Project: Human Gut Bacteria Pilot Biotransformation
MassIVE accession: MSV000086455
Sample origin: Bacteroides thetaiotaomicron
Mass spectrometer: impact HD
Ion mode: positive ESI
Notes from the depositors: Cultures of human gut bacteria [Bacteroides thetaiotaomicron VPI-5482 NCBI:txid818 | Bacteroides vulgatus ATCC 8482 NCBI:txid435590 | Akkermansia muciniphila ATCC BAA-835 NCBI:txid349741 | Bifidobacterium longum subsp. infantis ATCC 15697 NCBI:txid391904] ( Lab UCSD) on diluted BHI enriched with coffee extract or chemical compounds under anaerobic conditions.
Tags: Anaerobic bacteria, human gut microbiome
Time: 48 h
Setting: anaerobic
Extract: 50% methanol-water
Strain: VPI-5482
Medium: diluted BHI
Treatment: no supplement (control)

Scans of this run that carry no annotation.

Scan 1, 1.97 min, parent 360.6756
70.008/32%
83.990/8%
84.028/23%
86.044/21%
110.025/100%
111.027/10%
116.026/68%
129.060/88%
132.062/7%
143.079/5%
155.043/6%
156.040/13%
166.027/16%
176.086/25%
181.029/10%
197.098/11%
199.041/5%
199.079/39%
200.082/6%
207.122/8%
221.114/5%
223.127/8%
226.094/21%
227.078/16%
234.099/7%
235.096/14%
243.112/20%
244.108/16%
251.127/13%
253.106/9%
289.142/22%
303.138/5%
337.137/9%
355.150/11%
358.186/7%
360.676/11%

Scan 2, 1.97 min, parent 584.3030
70.007/10%
86.008/6%
102.006/6%
127.045/100%
128.047/10%
129.062/7%
147.038/23%
155.045/93%
156.048/10%
171.043/29%
171.081/5%
195.120/12%
222.098/6%
228.071/8%
240.111/17%
244.106/15%
245.109/5%
250.100/8%
256.144/6%
260.139/8%
268.109/17%
284.142/17%
297.138/6%
325.135/29%
339.189/15%
353.208/5%
410.233/34%
411.238/7%
414.191/19%
430.222/35%
431.223/12%
438.228/45%
439.230/9%
527.282/23%
528.280/7%
584.304/58%

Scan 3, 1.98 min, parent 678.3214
70.007/3%
130.007/3%
136.034/6%
147.038/11%
185.062/4%
187.041/3%
227.078/9%
235.059/25%
236.059/3%
244.106/100%
245.056/3%
245.109/11%
262.082/4%
266.104/3%
294.102/7%
304.087/35%
305.089/7%
322.099/73%
323.104/11%
324.103/3%
331.148/25%
344.172/5%
357.202/8%
358.205/3%
389.184/16%
390.182/3%
407.195/26%
408.198/6%
417.179/31%
418.182/9%
435.192/52%
436.196/14%
437.197/3%
457.196/6%
494.207/3%
678.321/52%

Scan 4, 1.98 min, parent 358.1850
70.008/41%
83.991/15%
84.027/39%
86.043/32%
92.994/10%
110.025/96%
111.028/7%
116.026/31%
127.043/6%
129.060/100%
130.009/6%
132.062/12%
139.045/6%
143.080/12%
155.045/7%
156.040/15%
166.027/11%
176.086/32%
178.105/6%
181.029/16%
183.119/7%
187.078/16%
197.099/18%
199.078/37%
207.122/5%
209.066/9%
221.113/6%
223.131/6%
226.095/22%
227.078/21%
234.098/6%
235.095/11%
243.111/21%
244.108/10%
251.129/10%
289.142/8%

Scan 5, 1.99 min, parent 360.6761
70.007/17%
83.992/8%
84.028/19%
86.043/11%
110.025/100%
111.027/5%
116.026/55%
129.060/87%
130.062/7%
132.061/4%
139.011/4%
155.045/4%
156.041/14%
166.027/11%
176.086/14%
177.086/4%
181.028/6%
197.100/6%
199.079/20%
209.064/6%
215.109/4%
223.130/10%
226.094/18%
227.077/6%
234.101/5%
235.095/9%
243.111/5%
244.106/7%
251.128/12%
253.107/8%
254.112/4%
289.142/13%
337.136/7%
351.238/5%
355.146/9%
360.676/9%

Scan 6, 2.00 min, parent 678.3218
110.024/3%
127.044/3%
136.035/15%
147.038/10%
157.061/4%
171.040/6%
185.059/7%
227.078/8%
234.084/5%
235.058/29%
236.061/4%
244.106/100%
245.057/3%
245.107/10%
262.082/3%
272.103/3%
294.100/7%
304.086/36%
305.092/6%
322.100/69%
323.102/12%
331.146/34%
332.147/4%
344.171/3%
357.200/8%
389.183/12%
407.195/29%
408.201/7%
417.180/27%
418.182/7%
435.190/53%
436.192/15%
457.195/6%
494.219/4%
660.324/3%
678.322/55%

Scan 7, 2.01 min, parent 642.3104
70.007/21%
116.025/15%
127.044/34%
155.045/51%
169.099/68%
170.101/15%
171.042/11%
187.080/11%
197.098/27%
217.091/100%
218.096/11%
224.076/22%
242.092/16%
252.076/33%
254.128/25%
256.107/38%
270.087/77%
274.120/71%
275.124/22%
323.158/22%
341.168/94%
342.177/21%
351.153/13%
369.166/51%
370.171/14%
380.179/15%
383.182/11%
398.193/69%
399.197/13%
426.192/64%
427.192/16%
470.256/66%
471.260/21%
527.274/17%
640.322/13%
642.312/60%

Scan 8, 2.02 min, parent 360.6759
70.008/16%
83.006/3%
83.991/12%
84.027/22%
86.044/11%
87.987/3%
110.025/100%
111.027/4%
116.026/66%
129.060/70%
130.063/4%
156.040/13%
166.027/10%
176.086/21%
181.029/7%
197.099/3%
197.136/3%
199.080/5%
207.123/6%
221.113/5%
223.129/9%
224.151/3%
226.092/15%
227.082/5%
233.113/3%
234.100/5%
235.096/8%
243.112/3%
244.105/7%
251.129/11%
253.106/9%
289.141/15%
337.137/10%
351.236/4%
355.148/9%
360.675/7%

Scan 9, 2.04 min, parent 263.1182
70.008/9%
86.043/4%
91.003/20%
98.011/4%
103.006/11%
107.002/30%
110.024/4%
113.026/4%
116.026/22%
119.005/5%
120.037/100%
121.039/6%
122.958/3%
130.023/7%
136.035/18%
137.041/3%
138.978/6%
140.959/2%
140.975/5%
147.075/3%
154.036/11%
155.044/8%
156.991/11%
158.971/3%
167.948/16%
175.055/6%
182.975/23%
184.970/3%
185.962/31%
187.963/3%
188.078/4%
200.988/33%
201.991/3%
202.983/3%
245.070/2%
261.102/4%

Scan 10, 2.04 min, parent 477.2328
70.008/14%
74.002/6%
83.991/5%
84.027/6%
86.007/8%
86.044/12%
102.007/12%
110.024/10%
120.036/8%
123.996/5%
129.060/15%
130.009/6%
136.036/6%
150.017/27%
151.025/45%
155.047/6%
156.045/5%
157.062/43%
158.061/6%
167.047/5%
168.030/22%
169.063/5%
171.043/6%
181.064/5%
183.118/6%
185.059/9%
197.097/6%
201.093/6%
214.027/25%
217.056/6%
217.086/6%
229.131/100%
230.132/14%
249.067/22%
250.072/6%
413.234/5%

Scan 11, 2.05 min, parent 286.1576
70.007/24%
84.028/6%
86.044/85%
87.048/3%
110.025/13%
115.043/2%
115.961/4%
116.026/100%
117.028/5%
120.039/2%
127.049/2%
129.062/8%
136.035/5%
142.083/2%
143.079/95%
144.083/5%
145.972/4%
156.041/3%
166.062/3%
171.078/4%

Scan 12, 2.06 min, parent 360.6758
70.007/14%
83.991/11%
84.027/18%
86.044/11%
110.025/100%
111.028/9%
116.025/59%
120.036/4%
129.060/78%
130.064/5%
139.011/3%
156.041/11%
166.027/13%
176.086/20%
181.029/9%
197.134/3%
199.043/4%
199.078/5%
207.124/5%
221.114/4%
223.131/9%
226.094/18%
227.042/4%
227.092/3%
233.116/3%
234.100/6%
235.095/12%
243.110/3%
244.107/6%
251.128/10%
253.108/6%
269.141/3%
289.141/16%
337.137/10%
355.149/8%
360.676/10%

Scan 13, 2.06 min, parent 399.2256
70.007/6%
83.991/8%
84.027/3%
86.044/9%
95.011/3%
110.025/15%
112.041/11%
115.041/11%
116.025/9%
129.024/5%
129.060/12%
132.060/5%
140.042/2%
154.025/4%
156.040/3%
166.027/3%
175.087/2%
176.085/3%
181.065/14%
206.063/2%
209.064/24%
210.069/3%
223.092/4%
226.092/4%
227.080/5%
229.129/3%
240.122/11%
251.092/12%
268.119/9%
269.103/7%
271.157/8%
286.132/100%
287.135/13%
340.177/3%
365.171/3%
399.225/64%

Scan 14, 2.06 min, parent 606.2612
102.007/14%
132.061/10%
140.031/16%
155.044/8%
159.041/7%
168.031/9%
171.042/22%
181.027/7%
185.061/13%
187.078/9%
197.100/8%
203.074/100%
204.076/9%
217.055/52%
227.041/8%
231.073/54%
242.126/7%
243.110/32%
244.109/11%
245.053/78%
246.057/8%
261.124/8%
268.110/7%
270.124/10%
328.099/19%
346.111/63%
347.113/9%
357.165/14%
358.150/14%
376.162/10%
419.188/11%
447.164/8%
454.224/35%
475.164/20%
511.250/8%
606.260/8%

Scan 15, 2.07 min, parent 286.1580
70.007/17%
84.026/4%
86.043/80%
87.047/7%
110.025/9%
115.959/3%
116.026/94%
117.030/3%
129.060/6%
136.034/3%
142.088/2%
143.079/100%
144.082/7%
171.079/5%
229.128/2%

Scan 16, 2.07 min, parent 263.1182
70.008/8%
91.003/5%
98.011/4%
103.006/11%
107.002/18%
110.025/4%
116.026/27%
119.003/2%
120.037/100%
121.039/6%
136.035/18%
137.037/2%
138.978/3%
140.972/2%
147.074/2%
154.036/9%
155.046/8%
156.991/9%
158.972/2%
167.950/15%
182.975/18%
183.979/3%
184.969/2%
185.962/16%
200.989/28%
201.992/3%

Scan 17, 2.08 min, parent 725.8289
84.975/11%
90.987/8%
126.996/12%
127.044/8%
145.011/26%
145.059/13%
155.044/13%
163.027/7%
187.077/81%
188.082/7%
244.106/14%
268.111/7%
331.146/10%
357.164/53%
358.169/8%
399.220/9%
430.221/8%
454.225/63%
455.225/18%
511.248/100%
512.252/19%
517.219/12%
563.771/30%
564.274/17%
564.776/9%
598.278/9%
610.316/11%
616.294/41%
617.296/16%
644.802/23%
645.304/18%
655.302/7%
673.318/17%
674.321/8%
723.360/7%
725.830/15%

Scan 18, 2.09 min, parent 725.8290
84.975/14%
96.978/9%
126.997/16%
127.044/7%
145.012/19%
145.057/11%
155.045/9%
187.040/7%
187.077/77%
188.080/13%
244.105/17%
268.106/9%
325.136/10%
331.147/8%
357.165/67%
358.167/14%
454.223/84%
455.229/21%
511.248/100%
512.250/29%
517.222/16%
554.765/7%
563.772/38%
564.273/27%
564.779/8%
598.286/7%
610.321/22%
616.293/43%
617.296/13%
644.801/30%
645.304/23%
645.796/6%
673.317/23%
674.321/6%
722.369/9%
725.828/14%

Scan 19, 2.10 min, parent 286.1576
70.007/16%
72.023/2%
84.028/3%
86.044/85%
87.048/4%
110.024/6%
116.026/67%
117.029/6%
143.079/100%
144.083/7%
171.079/4%

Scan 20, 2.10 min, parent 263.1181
70.007/7%
84.028/3%
86.044/3%
91.004/5%
103.006/12%
107.001/9%
110.025/2%
116.025/25%
120.037/100%
121.040/10%
129.059/2%
136.035/7%
140.972/2%
155.044/3%
156.992/7%
167.949/9%
182.975/17%
185.963/16%
200.988/22%
202.985/2%

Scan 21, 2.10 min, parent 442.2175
70.008/15%
86.007/38%
86.043/18%
110.025/68%
116.025/45%
127.044/25%
129.061/27%
143.042/20%
155.045/36%
156.040/9%
158.057/9%
171.043/41%
175.086/25%
213.098/14%
227.081/9%
229.106/10%
229.130/15%
235.096/9%
242.089/8%
244.105/19%
272.141/17%
300.104/9%
303.159/17%
327.163/10%
328.148/15%
343.157/11%
350.180/8%
399.188/26%
399.683/14%
400.188/11%
405.683/10%
414.689/14%
416.217/100%
417.171/12%
417.218/15%
433.164/19%

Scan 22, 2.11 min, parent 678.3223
110.024/7%
120.036/4%
127.044/5%
129.061/7%
130.009/7%
147.038/24%
155.046/6%
171.042/5%
187.076/6%
227.078/6%
235.058/38%
236.060/9%
244.069/4%
244.106/100%
245.107/8%
262.083/5%
294.104/10%
304.087/60%
305.091/8%
322.100/80%
323.101/11%
331.145/9%
357.201/7%
389.184/21%
407.194/37%
408.201/5%
416.186/4%
417.180/49%
418.185/15%
419.182/5%
435.193/62%
436.192/14%
457.199/9%
675.319/7%
676.335/6%
678.324/89%

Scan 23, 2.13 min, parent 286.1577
70.007/20%
72.023/2%
84.027/2%
86.044/78%
87.047/4%
110.025/7%
116.026/72%
117.029/4%
129.061/7%
142.083/3%
143.079/100%
144.082/7%
171.079/3%

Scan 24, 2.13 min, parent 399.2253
70.007/12%
83.991/10%
84.028/18%
86.044/13%
110.025/80%
112.042/11%
115.044/9%
116.026/52%
127.045/9%
129.023/6%
129.060/63%
132.061/8%
140.043/6%
155.046/7%
156.041/10%
159.056/11%
166.027/7%
176.086/17%
181.029/9%
181.066/13%
209.064/31%
223.091/7%
223.131/7%
226.093/15%
227.078/8%
235.095/9%
251.093/12%
251.128/13%
268.121/11%
269.105/9%
271.158/10%
286.132/100%
287.136/16%
289.140/14%
360.677/7%
399.226/58%

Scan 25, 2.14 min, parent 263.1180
70.007/8%
91.003/2%
103.006/12%
116.026/21%
120.037/100%
121.041/6%
156.992/5%
167.949/4%
182.975/9%
185.962/9%
200.988/12%

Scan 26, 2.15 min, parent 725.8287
84.975/14%
90.988/11%
126.997/17%
127.044/8%
145.011/27%
145.059/17%
155.045/17%
163.025/8%
187.077/100%
188.081/8%
244.106/17%
268.111/9%
325.137/13%
331.147/9%
357.165/86%
358.168/13%
430.220/8%
454.224/82%
455.226/25%
511.249/95%
512.247/23%
517.220/22%
563.770/40%
564.272/27%
564.774/11%
598.281/10%
610.320/21%
616.297/43%
617.298/15%
644.801/28%
645.304/21%
645.805/8%
673.314/24%
674.321/9%
723.366/10%
725.829/16%

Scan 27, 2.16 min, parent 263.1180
70.008/6%
103.006/11%
110.025/2%
116.026/22%
120.037/100%
121.040/9%
129.061/2%
156.992/3%
167.949/3%
182.976/7%
185.963/6%
200.988/9%

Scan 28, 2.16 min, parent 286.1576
70.008/16%
71.012/2%
72.023/8%
84.026/5%
86.044/82%
87.047/2%
110.025/10%
115.961/5%
116.026/95%
117.029/7%
124.968/4%
129.061/17%
132.061/2%
143.079/100%
144.083/7%
145.970/3%
171.079/3%

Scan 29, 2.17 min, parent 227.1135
67.992/8%
70.007/9%
71.987/10%
79.995/3%
84.027/5%
86.007/55%
86.043/16%
87.011/3%
94.015/4%
95.995/3%
110.024/2%
114.009/29%
114.046/29%
116.025/7%
125.028/7%
126.012/4%
129.061/4%
136.072/38%
137.074/4%
141.028/3%
143.043/10%
153.101/11%
154.085/9%
157.997/3%
169.026/3%
170.034/32%
171.039/5%
171.115/2%
181.065/4%
181.104/4%
182.086/5%
183.115/5%
199.114/25%
200.118/4%
210.085/5%
227.114/100%

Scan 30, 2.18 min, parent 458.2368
70.007/19%
72.024/5%
84.027/16%
86.007/4%
86.044/30%
101.060/4%
116.025/7%
127.044/9%
129.060/37%
131.076/12%
155.046/6%
171.042/6%
183.118/9%
197.098/4%
197.135/6%
203.074/100%
204.078/10%
214.128/4%
225.101/5%
229.131/13%
239.128/10%
240.111/18%
242.127/14%
245.054/6%
258.125/5%
268.109/4%
313.246/4%
323.228/4%
341.242/16%
344.133/5%
369.165/4%
373.161/13%
374.163/4%
444.237/9%
456.244/6%
456.312/8%

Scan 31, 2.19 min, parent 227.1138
67.991/9%
70.007/6%
71.987/15%
79.995/3%
84.027/5%
86.007/76%
86.044/11%
87.047/2%
95.994/3%
110.026/3%
114.009/31%
114.046/27%
124.069/5%
125.027/9%
126.012/5%
128.066/4%
136.072/39%
137.076/3%
143.042/9%
153.101/11%
154.085/6%
157.993/2%
169.027/4%
170.035/40%
171.037/3%
171.117/2%
181.065/3%
181.101/4%
182.086/6%
183.118/3%
185.059/2%
199.115/37%
200.118/4%
210.085/5%
225.098/2%
227.114/100%

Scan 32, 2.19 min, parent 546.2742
70.007/13%
72.023/7%
86.044/67%
102.006/7%
115.041/13%
120.037/6%
129.060/5%
130.008/5%
141.027/14%
143.078/11%
148.022/32%
159.041/52%
171.042/6%
185.134/31%
187.041/100%
188.044/11%
198.094/19%
213.132/18%
215.112/6%
226.094/46%
227.096/9%
241.058/8%
244.106/8%
247.106/54%
248.109/6%
258.087/28%
259.072/24%
272.141/23%
276.100/20%
300.139/80%
301.142/14%
356.133/17%
371.217/6%
373.161/70%
374.163/23%
399.213/11%

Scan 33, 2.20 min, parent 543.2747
70.007/15%
86.044/54%
102.007/6%
115.041/14%
120.037/8%
129.061/7%
141.026/10%
143.079/14%
148.023/23%
155.045/7%
159.040/34%
171.043/9%
177.071/7%
185.134/22%
187.040/71%
198.094/24%
203.073/6%
213.133/11%
216.097/7%
226.094/56%
227.097/6%
241.058/7%
244.107/15%
247.106/38%
258.086/32%
259.072/27%
272.140/11%
276.100/26%
300.138/47%
313.140/7%
356.133/23%
361.165/6%
371.217/6%
373.161/100%
374.163/19%
399.215/7%

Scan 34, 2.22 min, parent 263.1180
70.007/7%
103.006/12%
116.026/25%
120.037/100%
121.040/9%
156.991/2%
167.949/2%
182.975/3%
185.963/4%
200.988/6%

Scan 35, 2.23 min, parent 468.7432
70.008/32%
84.027/11%
110.025/11%
120.037/10%
127.044/47%
129.060/51%
130.008/9%
130.062/7%
136.035/11%
148.023/11%
155.046/83%
156.045/9%
157.061/14%
169.098/8%
171.043/12%
185.062/8%
187.077/17%
189.057/10%
197.074/9%
197.099/17%
199.115/10%
203.074/100%
204.078/12%
205.054/10%
226.093/9%
226.128/11%
227.114/30%
228.113/11%
242.091/22%
243.110/12%
244.105/16%
260.103/46%
261.106/11%
268.110/8%
436.250/8%
453.248/12%

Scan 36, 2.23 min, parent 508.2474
86.044/9%
110.025/100%
111.028/6%
138.026/3%
156.040/5%
166.027/4%
181.076/4%
209.076/10%
223.130/3%
227.089/59%
228.092/7%
254.128/4%
373.187/3%
391.199/35%
392.202/8%
419.195/21%
420.198/5%
437.207/5%
490.236/4%
508.248/54%

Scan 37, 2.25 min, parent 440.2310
70.007/12%
86.008/7%
86.043/5%
110.025/8%
116.026/5%
127.044/72%
128.048/5%
129.060/6%
143.042/14%
155.045/100%
156.048/10%
171.043/17%
175.086/4%
183.119/14%
199.078/3%
212.076/4%
212.112/3%
213.095/5%
227.079/3%
240.148/8%
244.107/3%
250.134/7%
255.123/10%
268.144/5%
272.151/3%
278.129/6%
284.105/4%
312.152/6%
325.172/7%
329.179/3%
399.189/3%
411.720/5%
416.218/5%
425.207/13%
426.211/4%
440.236/3%

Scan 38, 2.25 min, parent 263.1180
70.007/6%
93.018/2%
103.006/12%
116.026/24%
120.037/100%
121.040/7%
182.976/2%
185.963/3%
200.988/4%

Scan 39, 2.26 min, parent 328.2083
70.008/17%
72.023/30%
84.027/5%
86.044/100%
87.048/6%
110.024/5%
116.026/98%
117.028/7%
120.037/4%
129.060/4%
132.917/3%
136.036/3%
148.935/3%
150.931/3%
175.084/2%
183.117/10%
185.134/81%
186.137/7%
191.942/3%
192.932/14%
210.944/18%
213.132/6%
229.129/7%
251.953/7%

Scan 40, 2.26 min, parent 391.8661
70.007/38%
83.992/23%
84.028/45%
86.044/30%
102.007/18%
110.025/49%
116.026/13%
120.037/54%
127.043/12%
129.061/72%
130.008/24%
136.037/8%
143.042/8%
148.022/14%
155.046/10%
157.061/9%
165.068/9%
171.043/10%
178.100/14%
187.077/9%
195.083/10%
199.079/16%
203.075/9%
217.093/31%
223.129/41%
226.096/13%
227.077/10%
240.112/10%
244.106/13%
244.145/8%
245.090/100%
246.094/10%
251.128/24%
257.163/9%
361.186/16%
376.180/10%
